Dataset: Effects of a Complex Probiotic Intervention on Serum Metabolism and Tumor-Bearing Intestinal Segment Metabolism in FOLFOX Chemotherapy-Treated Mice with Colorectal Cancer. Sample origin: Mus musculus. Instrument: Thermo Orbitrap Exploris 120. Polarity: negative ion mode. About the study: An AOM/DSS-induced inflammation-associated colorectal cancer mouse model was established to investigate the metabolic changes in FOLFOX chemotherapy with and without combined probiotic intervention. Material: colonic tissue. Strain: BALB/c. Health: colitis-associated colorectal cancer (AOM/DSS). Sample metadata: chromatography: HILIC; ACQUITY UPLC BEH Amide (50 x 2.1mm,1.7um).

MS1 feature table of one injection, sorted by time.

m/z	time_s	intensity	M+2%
740.369	106	7.3e5	-
871.569	106	7.1e5	-
664.453	106	5.9e5	-
434.237	106	5.6e5	-
967.649	106	3.8e5	-
742.381	106	3.8e5	-
756.399	106	3.8e5	-
577.360	106	3.5e5	-
95.025	106	3.3e5	-
1007.643	106	3.2e5	-
642.358	106	3.2e5	-
360.158	106	2.9e5	-
455.112	106	2.6e5	-
546.316	106	2.5e5	-
766.536	106	2.2e5	-
725.397	107	2.1e6	-
907.529	107	1.6e6	-
867.536	107	1.5e6	-
486.297	107	1.4e6	-
526.293	107	1.1e6	-
98.506	107	9.4e5	-
653.340	107	6.5e5	-
640.344	107	6.1e5	-
560.273	107	6.1e5	-
562.349	107	5.9e5	-
423.154	107	5.1e5	-
983.643	107	4.2e5	-
527.309	107	3.8e5	-
454.118	107	3.1e5	-
547.274	107	2.7e5	-
620.352	107	2.6e5	-
650.437	107	2.6e5	-
563.248	107	1.9e5	-
662.437	107	1.9e5	-
306.251	107	1.8e5	-
941.634	108	1.7e6	-
913.573	108	1.5e6	-
479.276	108	1.0e6	-
525.293	108	9.5e5	-
392.118	108	9.5e5	-
544.300	108	9.2e5	-
843.537	108	8.3e5	-
638.437	108	7.9e5	-
655.355	108	4.1e5	-
401.085	108	3.9e5	-
1148.645	108	2.9e5	-
981.627	108	2.9e5	-
854.494	108	2.5e5	-
714.352	108	2.4e5	-
562.222	108	2.3e5	-
474.297	108	2.2e5	-
520.256	108	2.0e5	-
358.080	108	1.8e5	-
115.575	108	1.8e5	-
578.343	108	2.0e6	-
915.623	108	9.0e5	-
275.022	108	8.9e5	-
473.116	108	8.5e5	-
923.586	108	6.5e5	-
98.171	108	6.4e5	-
84.009	108	5.0e5	-
963.578	108	3.8e5	-
536.334	108	2.8e5	-
987.581	108	2.6e5	-
350.057	108	2.4e5	-
395.032	108	2.2e5	-
871.526	109	1.9e6	-
181.000	109	1.7e6	-
247.111	109	1.7e6	-
95.280	109	1.0e6	-
636.422	109	8.2e5	-
502.293	109	7.7e5	-
627.323	109	5.4e5	-
95.392	109	4.9e5	-
845.550	109	3.5e5	-
634.406	109	3.1e5	-
345.227	109	2.4e5	-
275.052	109	2.2e5	-
448.281	110	1.5e6	-
855.499	110	1.4e6	-
293.175	110	1.2e6	-
499.277	110	1.2e6	-
897.573	110	8.2e5	-
518.284	110	7.8e5	-
610.405	110	6.2e5	-
190.017	110	6.2e5	-
652.309	110	5.9e5	-
931.612	110	5.1e5	-
534.258	110	4.7e5	-
92.726	110	3.8e5	-
937.565	110	3.1e5	-
254.033	110	2.6e5	-
212.021	110	2.2e5	-
236.104	110	1.8e5	-
699.381	110	1.8e6	-
608.391	110	1.8e6	-
837.542	110	1.5e6	-
205.028	110	1.1e6	-
1009.548	110	1.0e6	-
1037.578	110	9.7e5	-
